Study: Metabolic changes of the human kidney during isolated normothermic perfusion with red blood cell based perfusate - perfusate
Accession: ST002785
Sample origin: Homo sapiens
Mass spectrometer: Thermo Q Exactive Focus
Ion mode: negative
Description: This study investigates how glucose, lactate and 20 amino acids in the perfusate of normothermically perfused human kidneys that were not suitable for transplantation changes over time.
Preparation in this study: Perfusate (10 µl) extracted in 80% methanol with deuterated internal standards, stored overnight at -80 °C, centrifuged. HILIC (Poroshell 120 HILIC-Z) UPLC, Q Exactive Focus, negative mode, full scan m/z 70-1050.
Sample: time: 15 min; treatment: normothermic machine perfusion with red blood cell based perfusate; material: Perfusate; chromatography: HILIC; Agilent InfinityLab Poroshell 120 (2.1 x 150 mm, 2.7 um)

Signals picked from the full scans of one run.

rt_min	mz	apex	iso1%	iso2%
16.09	156.895	3.2e4	-	-
16.10	175.018	1.7e5	-	-
16.10	78.958	1.6e5	-	-
16.10	76.970	5.7e4	-	-
16.10	119.069	5.5e4	-	-
16.11	175.015	8.5e4	-	-
16.11	117.056	3.3e4	-	-
16.12	88.040	5.1e4	-	-
16.13	175.021	1.2e5	-	-
16.15	88.988	1.3e5	-	-
16.15	125.900	3.5e4	-	-
16.16	119.069	5.2e4	-	-
16.18	78.958	1.6e5	-	-
16.18	221.066	4.2e4	-	-
16.18	174.893	1.6e5	-	-
16.19	96.977	8.9e4	-	-
16.20	125.900	3.0e4	-	-
16.21	76.970	6.3e4	-	-
16.21	174.893	1.4e5	-	-
16.23	174.895	1.6e5	-	-
16.23	78.958	1.5e5	-	-
16.23	85.029	5.5e4	-	-
16.23	125.900	3.3e4	-	-
16.24	123.022	7.9e4	-	-
16.24	124.040	7.4e4	-	-
16.25	136.991	5.9e4	-	-
16.26	78.958	1.7e5	-	-
16.27	119.071	5.0e4	-	-
16.27	174.893	1.1e5	-	-
16.27	78.959	8.6e4	-	-
16.28	174.908	3.0e4	-	-
16.30	125.900	3.0e4	-	-
16.31	76.970	6.6e4	-	-
16.33	175.020	1.4e5	-	-
16.33	119.070	4.8e4	-	-
16.35	78.958	1.4e5	-	-
16.36	175.006	3.2e4	-	-
16.37	174.906	3.0e4	-	-
16.38	76.970	6.6e4	-	-
16.39	78.958	1.6e5	-	-
16.39	125.900	3.0e4	-	-
16.40	146.101	5.4e4	-	-
16.40	90.028	5.2e4	-	-
16.41	175.020	1.2e5	-	-
16.44	78.958	1.7e5	-	-
16.44	125.900	3.2e4	-	-
16.45	78.958	1.4e5	-	-
16.45	76.970	6.7e4	-	-
16.46	174.894	1.5e5	-	-
16.47	125.900	3.7e4	-	-
16.47	159.078	3.3e4	-	-
16.49	175.020	1.3e5	-	-
16.50	174.899	5.8e4	-	-
16.53	119.071	5.0e4	-	-
16.53	78.958	1.5e5	-	-
16.55	125.900	3.1e4	-	-
16.56	121.039	1.8e5	-	-
16.56	105.019	1.4e5	-	-
16.56	119.000	5.5e4	-	-
16.57	174.894	1.5e5	-	-
16.57	117.056	3.9e4	-	-
16.59	78.958	1.3e5	-	-
16.59	183.130	3.0e4	-	-
16.61	174.907	3.0e4	-	-
16.62	175.018	1.5e5	-	-
16.63	111.009	9.6e4	-	-
16.64	125.900	3.6e4	-	-
16.66	76.970	6.4e4	-	-
16.68	78.958	1.4e5	-	-
16.68	101.024	1.2e5	-	-
16.69	119.069	5.8e4	-	-
16.70	118.999	4.5e4	-	-
16.72	174.896	1.5e5	-	-
16.72	78.958	1.4e5	-	-
16.72	119.000	5.4e4	-	-
16.74	175.020	1.5e5	-	-
16.74	119.070	5.1e4	-	-
16.75	76.970	6.6e4	-	-
16.78	175.017	1.5e5	-	-
16.78	78.958	1.5e5	-	-
16.78	140.986	8.7e4	-	-
16.79	174.895	1.5e5	-	-
16.79	119.000	5.3e4	-	-
16.80	78.959	1.0e5	-	-
16.80	125.900	3.5e4	-	-
16.81	76.970	6.9e4	-	-
16.82	360.958	8.2e4	-	-
16.83	96.977	9.5e4	-	-
16.83	129.019	2.6e5	-	-
16.83	175.019	1.5e5	-	-
16.83	125.900	3.3e4	-	-
16.84	174.893	1.1e5	-	-
16.84	136.991	6.8e4	-	-
16.84	119.070	5.2e4	-	-
16.88	78.958	1.4e5	-	-
16.88	119.000	5.3e4	-	-
16.91	119.070	5.1e4	-	-
16.92	175.019	1.4e5	-	-
16.96	175.020	9.9e4	-	-
16.97	174.895	1.5e5	-	-
16.97	78.958	1.4e5	-	-
16.98	119.000	5.3e4	-	-
16.99	142.996	7.4e4	-	-
17.00	76.970	6.1e4	-	-
17.01	125.900	3.3e4	-	-
17.06	78.958	1.5e5	-	-
17.07	119.070	5.5e4	-	-
17.08	175.019	1.5e5	-	-
17.08	393.877	3.1e4	-	-
17.09	175.005	3.1e4	-	-
17.11	78.958	9.2e4	-	-
17.12	78.958	1.5e5	-	-
17.12	78.958	8.2e4	-	-
17.12	76.970	7.0e4	-	-
17.13	175.016	8.2e4	-	-
17.15	119.070	4.9e4	-	-
17.18	174.893	1.2e5	-	-
17.18	140.986	9.1e4	-	-
17.21	125.900	3.6e4	-	-
17.24	78.958	1.3e5	-	-
17.26	119.000	5.8e4	-	-
17.31	175.020	1.4e5	-	-
17.31	119.070	5.1e4	-	-
17.36	76.970	7.0e4	-	-
17.37	85.029	5.3e4	-	-
17.41	175.020	1.1e5	-	-
17.42	103.040	1.6e5	-	-
17.42	119.071	4.1e4	-	-
17.42	78.958	1.4e5	-	-
17.43	76.970	6.5e4	-	-
17.44	174.894	1.4e5	-	-
17.44	78.959	9.4e4	-	-
17.44	119.001	5.3e4	-	-
17.45	175.006	3.3e4	-	-
17.45	174.908	3.0e4	-	-
17.46	175.017	1.4e5	-	-
17.46	119.069	5.5e4	-	-
17.47	118.999	4.4e4	-	-
17.48	143.071	7.6e4	-	-
17.48	135.045	4.1e4	-	-
17.50	125.900	3.5e4	-	-
17.51	174.895	1.4e5	-	-
17.51	76.970	6.0e4	-	-
17.55	119.070	5.1e4	-	-
17.55	78.958	1.3e5	-	-
17.57	76.970	6.6e4	-	-
17.57	125.900	4.1e4	-	-
17.61	175.019	1.4e5	-	-
17.61	119.070	5.4e4	-	-
17.63	78.958	1.3e5	-	-
17.64	174.900	4.1e4	-	-
17.66	119.000	5.4e4	-	-
17.67	78.958	1.5e5	-	-
17.68	174.895	1.4e5	-	-
17.68	76.970	6.6e4	-	-
17.73	119.070	5.2e4	-	-
17.76	105.019	1.3e5	-	-
17.76	119.000	5.2e4	-	-
17.78	119.001	4.2e4	-	-
17.79	174.897	6.6e4	-	-
17.79	119.069	5.3e4	-	-
17.81	76.970	6.8e4	-	-
17.82	78.958	1.4e5	-	-
17.82	175.018	1.4e5	-	-
17.82	174.893	9.6e4	-	-
17.84	119.070	5.3e4	-	-
17.87	78.958	1.3e5	-	-
17.90	175.020	1.1e5	-	-
17.90	119.071	4.5e4	-	-
17.91	174.900	4.2e4	-	-
17.91	125.900	3.3e4	-	-
17.92	78.958	1.4e5	-	-
17.93	125.900	3.1e4	-	-
17.97	175.017	1.3e5	-	-
17.97	119.069	5.6e4	-	-
17.99	124.040	7.1e4	-	-
17.99	174.899	4.4e4	-	-
18.01	125.900	3.2e4	-	-
18.02	175.020	9.3e4	-	-
18.02	119.071	4.1e4	-	-
18.04	119.000	5.3e4	-	-
18.04	174.895	1.4e5	-	-
18.04	171.103	1.3e5	-	-
18.09	122.025	3.6e4	-	-
18.10	118.999	4.6e4	-	-
18.11	119.000	5.2e4	-	-
18.13	174.907	3.0e4	-	-
18.14	76.970	6.9e4	-	-
18.15	276.880	9.6e4	-	-
18.17	174.896	1.2e5	-	-
18.17	76.970	6.3e4	-	-
18.19	245.015	1.0e5	-	-
18.19	228.009	3.2e4	-	-
18.20	136.991	7.0e4	-	-
18.22	120.035	1.6e5	-	-
18.22	175.018	1.3e5	-	-
18.22	119.069	5.6e4	-	-
18.24	92.034	2.5e5	-	-
18.24	129.056	2.2e5	-	-
18.28	228.004	1.0e5	-	-
18.28	276.887	5.7e4	-	-
18.28	434.833	3.8e4	-	-
18.29	174.893	1.1e5	-	-
18.30	78.958	1.4e5	-	-
18.30	159.078	3.1e4	-	-
18.30	125.900	3.5e4	-	-
18.32	174.895	1.1e5	-	-
18.34	119.071	4.5e4	-	-
18.35	151.061	5.3e4	-	-
18.35	174.900	4.2e4	-	-
18.35	125.900	3.1e4	-	-
18.37	140.986	9.3e4	-	-
18.37	118.999	5.2e4	-	-
18.37	148.973	4.2e4	-	-
18.39	175.020	9.6e4	-	-
18.39	115.040	1.2e5	-	-
18.43	174.895	1.0e5	-	-
18.43	119.000	5.1e4	-	-
18.44	74.033	3.8e4	-	-
18.46	156.012	6.0e4	-	-
18.46	119.071	4.7e4	-	-
18.48	125.900	3.9e4	-	-
18.50	114.936	4.1e4	-	-
18.50	385.007	3.5e4	-	-
18.51	125.900	3.3e4	-	-
18.54	136.991	6.9e4	-	-
18.54	342.947	4.7e4	-	-
18.55	174.893	9.0e4	-	-
18.56	334.848	2.3e5	17	7
18.58	79.956	3.0e4	-	-
18.58	78.959	6.2e4	-	-
18.59	384.904	3.2e4	-	-
18.59	314.897	3.5e4	-	-
18.61	96.977	1.2e5	-	-
18.61	156.005	1.8e5	-	-
18.62	298.895	3.6e4	-	-
18.62	229.002	8.8e4	-	-
18.62	76.970	8.0e4	-	-
18.62	174.899	3.6e4	-	-
18.64	140.986	1.1e5	-	-
18.65	173.072	6.2e4	-	-
18.67	430.837	6.8e4	-	-
18.67	78.959	6.2e4	-	-
18.67	188.059	3.4e4	-	-
18.68	175.019	7.6e4	-	-
18.68	119.070	5.2e4	-	-
18.69	196.895	9.4e4	-	-
18.69	125.900	3.9e4	-	-
18.69	76.970	7.7e4	-	-
18.69	228.009	3.2e4	-	-
18.70	368.944	7.2e4	-	-
18.70	167.987	5.4e4	-	-
18.70	412.826	4.6e4	22	-
18.70	313.900	4.4e4	-	-
18.71	349.098	8.0e4	-	-
18.71	372.971	5.3e4	-	-
18.71	372.867	4.3e4	-	-
18.72	157.006	1.1e5	-	-
18.72	324.937	6.3e4	-	-
18.72	202.035	3.9e4	-	-
18.72	125.900	3.5e4	-	-
18.73	76.970	8.0e4	-	-
18.73	254.931	6.8e4	-	-
18.74	353.859	6.6e4	-	-
18.74	428.911	3.8e4	-	-
18.74	306.926	3.3e4	-	-
18.75	408.889	1.0e5	-	-
18.75	293.997	4.6e4	-	-
18.75	390.878	6.4e4	-	-
18.79	76.970	8.4e4	-	-
18.80	167.983	2.2e5	-	-
18.80	235.923	1.1e5	-	-
18.80	236.920	8.0e4	-	-
18.80	162.982	7.9e4	-	-
18.80	266.909	3.9e4	-	-
18.80	168.980	1.5e5	-	-
18.81	294.831	6.2e4	-	-
18.82	125.900	3.8e4	-	-
18.83	76.970	9.8e4	-	-
18.84	158.952	3.6e4	-	-
18.84	348.921	3.1e4	-	-
18.86	254.938	4.1e4	-	-
18.86	332.084	1.5e5	-	-
18.86	140.986	1.0e5	-	-
18.86	331.910	7.8e4	-	-
18.86	119.000	5.6e4	-	-
18.87	253.933	9.7e4	-	-
18.87	344.998	3.0e4	-	-
18.89	749.125	3.0e4	-	-
18.89	294.993	1.6e5	-	-
18.89	180.900	1.2e5	-	-
18.89	76.970	9.2e4	-	-
18.90	112.955	4.3e4	-	-
18.90	288.949	3.5e4	-	-
18.91	96.977	1.2e5	-	-
18.91	125.900	3.6e4	-	-
18.92	294.890	1.5e5	13	-
18.92	309.174	3.0e4	-	-
18.93	388.893	5.8e4	-	-
18.97	125.900	4.1e4	-	-
18.97	79.956	3.0e4	-	-
18.98	356.907	4.6e4	-	-
18.98	175.019	4.6e4	-	-
18.99	343.995	2.1e5	-	-
18.99	76.970	9.1e4	-	-
18.99	125.900	5.5e4	-	-
18.99	110.976	3.5e4	-	-
19.00	286.917	3.9e4	-	-
19.00	119.001	5.1e4	-	-
19.01	288.082	9.6e4	-	-
19.02	96.960	8.2e4	-	-
19.02	119.070	5.0e4	-	-
19.02	76.970	8.5e4	-	-
19.02	139.007	3.7e4	-	-
19.03	174.899	4.9e4	-	-
19.05	76.970	8.7e4	-	-
19.05	265.148	7.6e4	-	-
19.08	424.077	4.0e4	-	-
19.08	125.900	3.7e4	-	-
19.08	197.903	5.5e4	-	-
19.10	119.000	4.9e4	-	-
19.10	174.894	3.9e4	-	-
19.10	96.977	1.2e5	-	-
19.12	213.964	4.8e4	-	-
19.13	151.040	3.7e4	-	-
19.14	348.104	1.3e5	-	-
19.15	76.970	1.0e5	-	-
19.15	316.045	7.4e4	-	-
19.15	125.900	4.4e4	-	-
19.15	387.997	3.3e4	-	-
19.17	236.929	8.5e4	-	-
19.17	158.952	8.2e4	-	-
19.17	350.861	5.4e4	-	-
19.19	119.070	4.2e4	-	-
19.19	175.020	3.1e4	-	-
19.20	174.894	3.5e4	-	-
19.20	119.000	4.6e4	-	-
19.22	123.022	7.6e4	-	-
19.22	125.900	4.3e4	-	-
19.23	96.977	1.4e5	-	-
19.24	78.959	3.3e4	-	-
19.25	76.970	9.7e4	-	-
19.25	615.175	7.6e4	-	-
19.25	218.852	3.1e4	-	-
19.26	190.036	3.4e4	-	-
19.29	184.994	1.1e5	-	-
19.29	125.900	4.0e4	-	-
19.31	76.970	1.0e5	-	-
19.31	285.919	8.2e4	-	-
19.31	214.859	5.2e4	-	-
19.31	119.070	4.3e4	-	-
19.32	273.883	2.0e5	-	-
19.33	217.854	1.1e5	-	-
19.33	158.127	3.5e4	-	-
19.34	292.087	6.9e4	-	-
19.34	270.889	5.3e4	-	-
19.34	436.059	1.1e5	-	-
19.36	119.001	4.8e4	-	-
19.37	78.959	3.1e4	-	-
19.37	270.062	4.5e4	-	-
19.38	125.900	4.3e4	-	-
19.39	123.902	1.1e5	-	-
19.42	96.977	1.3e5	-	-
19.46	290.107	4.1e4	-	-
19.48	125.900	4.4e4	-	-
19.49	290.078	3.2e4	-	-
19.51	96.977	1.4e5	-	-
19.53	289.104	2.8e5	-	-
19.54	232.979	1.5e5	-	-
19.55	76.970	1.1e5	-	-
19.55	186.077	9.1e4	-	-
19.55	244.961	7.8e4	-	-
19.56	96.977	1.3e5	-	-
19.56	140.986	7.4e4	-	-
19.56	174.899	4.7e4	-	-
19.57	272.063	1.1e5	-	-
19.58	79.956	3.0e4	-	-
19.58	147.946	4.5e4	-	-
19.60	125.900	4.4e4	-	-
19.60	76.970	1.1e5	-	-
19.62	288.082	1.1e5	-	-
19.62	348.934	4.9e4	-	-
19.63	119.001	4.0e4	-	-
19.65	76.970	1.2e5	-	-
19.65	79.956	3.1e4	-	-
19.69	96.977	1.4e5	-	-
19.72	76.970	1.0e5	-	-
19.72	119.000	4.0e4	-	-
19.74	125.900	4.5e4	-	-
19.79	76.970	1.2e5	-	-
19.80	96.977	1.4e5	-	-
19.84	168.050	1.5e5	-	-
19.85	79.956	3.0e4	-	-
19.85	125.900	4.1e4	-	-
19.86	76.970	1.1e5	-	-
19.87	119.000	4.2e4	-	-
19.87	221.067	7.8e4	-	-
19.90	76.970	1.2e5	-	-
19.90	220.971	6.6e4	-	-
19.90	248.988	3.4e4	-	-
